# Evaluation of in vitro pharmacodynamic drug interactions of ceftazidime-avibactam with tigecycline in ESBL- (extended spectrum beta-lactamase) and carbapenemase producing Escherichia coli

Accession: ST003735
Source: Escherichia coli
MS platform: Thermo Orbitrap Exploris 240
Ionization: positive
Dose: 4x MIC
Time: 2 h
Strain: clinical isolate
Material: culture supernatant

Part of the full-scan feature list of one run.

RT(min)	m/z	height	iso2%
0.02	150.058	2.5e6	-
0.04	72.081	1.9e6	-
0.09	90.055	2.2e6	-
0.10	132.102	5.4e6	-
0.10	150.058	2.5e6	-
0.15	120.065	2.1e6	-
0.17	118.086	2.5e6	-
0.17	60.044	9.4e5	-
0.20	132.102	5.7e6	-
0.20	130.050	1.0e6	-
0.21	120.065	2.0e6	-
0.26	118.086	2.7e6	-
0.26	132.065	1.7e6	-
0.26	104.070	1.2e6	-
0.26	74.060	7.0e5	-
0.27	72.081	1.9e6	-
0.30	90.055	2.1e6	-
0.32	130.050	9.2e5	-
0.33	120.065	2.1e6	-
0.33	147.113	8.6e5	-
0.35	104.070	1.1e6	-
0.37	86.096	3.2e6	-
0.38	132.102	5.8e6	-
0.40	120.065	2.2e6	-
0.41	60.044	9.8e5	-
0.44	132.102	5.7e6	-
0.44	90.055	2.3e6	-
0.46	72.081	1.9e6	-
0.47	150.058	2.4e6	-
0.49	130.050	9.5e5	-
0.54	86.096	3.2e6	-
0.55	117.074	9.7e5	-
0.57	132.065	1.6e6	-
0.61	132.065	1.5e6	-
0.63	130.050	9.7e5	-
0.64	72.081	2.0e6	-
0.64	60.044	9.2e5	-
0.69	708.510	1.3e6	9
0.69	628.194	1.1e6	34
0.71	518.295	1.7e6	-
0.71	520.311	1.6e6	-
0.71	371.101	8.2e5	24
0.71	534.327	7.9e5	-
0.71	592.332	7.8e5	-
0.71	606.348	6.9e5	-
0.71	554.175	6.1e5	24
0.72	418.243	4.5e6	-
0.72	228.196	4.4e6	-
0.72	485.289	3.9e6	10
0.72	506.295	3.4e6	6
0.72	357.190	2.9e6	5
0.72	502.316	2.8e6	-
0.72	226.180	2.6e6	-
0.72	404.228	2.5e6	-
0.72	434.274	2.2e6	-
0.72	492.280	2.0e6	-
0.72	369.190	1.9e6	-
0.72	512.415	1.7e6	-
0.72	424.363	1.5e6	-
0.72	322.201	1.4e6	-
0.72	556.441	1.4e6	-
0.72	600.467	1.4e6	-
0.72	355.175	1.2e6	-
0.72	318.191	1.2e6	-
0.72	244.190	1.1e6	-
0.72	329.196	1.1e6	-
0.72	389.217	1.1e6	-
0.72	209.153	9.7e5	-
0.72	401.217	8.7e5	-
0.72	504.280	8.5e5	-
0.72	336.326	8.5e5	-
0.72	446.274	8.4e5	-
0.72	305.174	8.0e5	-
0.72	371.206	7.7e5	-
0.72	702.212	7.5e5	46
0.72	380.337	7.3e5	-
0.72	688.519	7.0e5	-
0.72	496.420	6.9e5	-
0.72	352.321	6.9e5	-
0.72	173.132	6.4e5	-
0.72	341.195	6.1e5	-
0.72	354.336	6.0e5	-
0.72	191.143	6.0e5	-
0.72	540.446	6.0e5	-
0.72	432.259	5.9e5	-
0.74	680.479	6.6e6	11
0.74	338.341	6.1e6	3
0.74	269.138	3.7e6	-
0.74	241.143	2.4e6	-
0.74	301.164	1.6e6	-
0.74	468.389	1.5e6	-
0.74	257.138	1.1e6	-
0.74	504.323	1.0e6	-
0.74	644.493	9.4e5	-
0.74	685.434	9.0e5	-
0.74	255.122	7.3e5	-
0.74	229.143	6.3e5	-
0.74	475.297	5.9e5	-
0.74	778.515	5.9e5	-
0.75	415.211	5.1e6	-
0.75	536.165	2.4e6	24
0.75	432.238	1.6e6	-
0.77	387.193	3.1e6	-
0.77	326.378	2.9e6	-
0.77	334.235	7.4e5	-
0.78	312.253	2.0e6	13
0.78	298.274	1.8e6	-
0.78	313.248	1.6e6	-
0.78	316.284	1.1e6	-
0.78	472.301	1.1e6	-
0.78	366.225	1.0e6	-
0.78	350.230	7.4e5	-
0.78	336.251	6.8e5	-
0.80	294.242	3.8e6	-
0.80	344.243	2.9e6	-
0.80	299.233	2.2e6	-
0.80	310.237	2.1e6	-
0.80	278.248	1.9e6	-
0.80	333.217	1.6e6	-
0.80	292.227	1.6e6	-
0.80	314.269	1.5e6	-
0.80	328.248	1.4e6	-
0.80	347.233	1.4e6	-
0.80	341.207	1.3e6	-
0.80	373.233	1.1e6	-
0.80	268.227	1.0e6	-
0.80	270.243	9.2e5	-
0.80	172.133	9.0e5	-
0.80	309.227	8.6e5	-
0.80	200.164	8.2e5	-
0.80	343.211	8.2e5	-
0.80	252.232	7.8e5	-
0.80	380.254	7.3e5	-
0.80	326.232	7.2e5	-
0.80	276.232	6.7e5	-
0.80	384.285	6.1e5	-
0.80	325.201	5.7e5	-
0.80	352.245	5.7e5	-
0.81	340.223	5.9e6	12
0.81	304.300	5.2e6	-
0.81	359.217	2.3e6	-
0.81	332.279	2.2e6	-
0.81	330.264	2.1e6	-
0.81	327.191	2.0e6	-
0.81	331.201	1.2e6	-
0.81	308.222	9.7e5	-
0.81	360.238	7.0e5	-
0.81	279.232	7.0e5	-
0.81	170.117	5.8e5	-
0.83	227.175	6.6e6	-
0.83	356.254	3.9e6	-
0.83	305.186	3.9e6	-
0.83	354.238	3.6e6	-
0.83	158.117	2.9e6	-
0.83	325.175	2.2e6	-
0.83	358.368	2.1e6	-
0.83	261.160	1.9e6	-
0.83	690.506	1.5e6	-
0.83	181.133	1.5e6	-
0.83	301.212	1.5e6	-
0.83	402.238	1.3e6	-
0.83	420.249	8.0e5	-
0.83	716.521	7.8e5	-
0.83	397.211	6.9e5	-
0.84	471.245	6.1e6	-
0.84	539.318	5.7e6	-
0.84	489.307	4.6e6	-
0.84	213.160	4.3e6	-
0.84	392.254	3.8e6	-
0.84	610.355	3.6e6	-
0.84	685.450	2.9e6	-
0.84	452.250	2.9e6	-
0.84	556.333	2.9e6	-
0.84	683.433	2.8e6	-
0.84	358.270	2.7e6	-
0.84	482.297	2.5e6	-
0.84	473.296	2.5e6	-
0.84	683.396	2.3e6	-
0.84	385.197	2.2e6	-
0.84	461.243	2.1e6	-
0.84	657.396	2.1e6	-
0.84	445.302	2.0e6	-
0.84	596.340	2.0e6	-
0.84	505.302	1.8e6	-
0.84	558.328	1.6e6	-
0.84	552.375	1.6e6	-
0.84	452.277	1.3e6	-
0.84	324.192	1.2e6	-
0.84	699.464	1.2e6	-
0.84	697.412	1.1e6	-
0.84	607.381	1.1e6	-
0.84	487.312	1.1e6	-
0.84	386.228	1.1e6	-
0.84	390.202	1.0e6	-
0.84	287.196	1.0e6	-
0.84	402.223	9.9e5	-
0.84	570.349	9.6e5	-
0.84	344.217	9.0e5	-
0.84	291.170	8.8e5	-
0.84	417.216	8.6e5	-
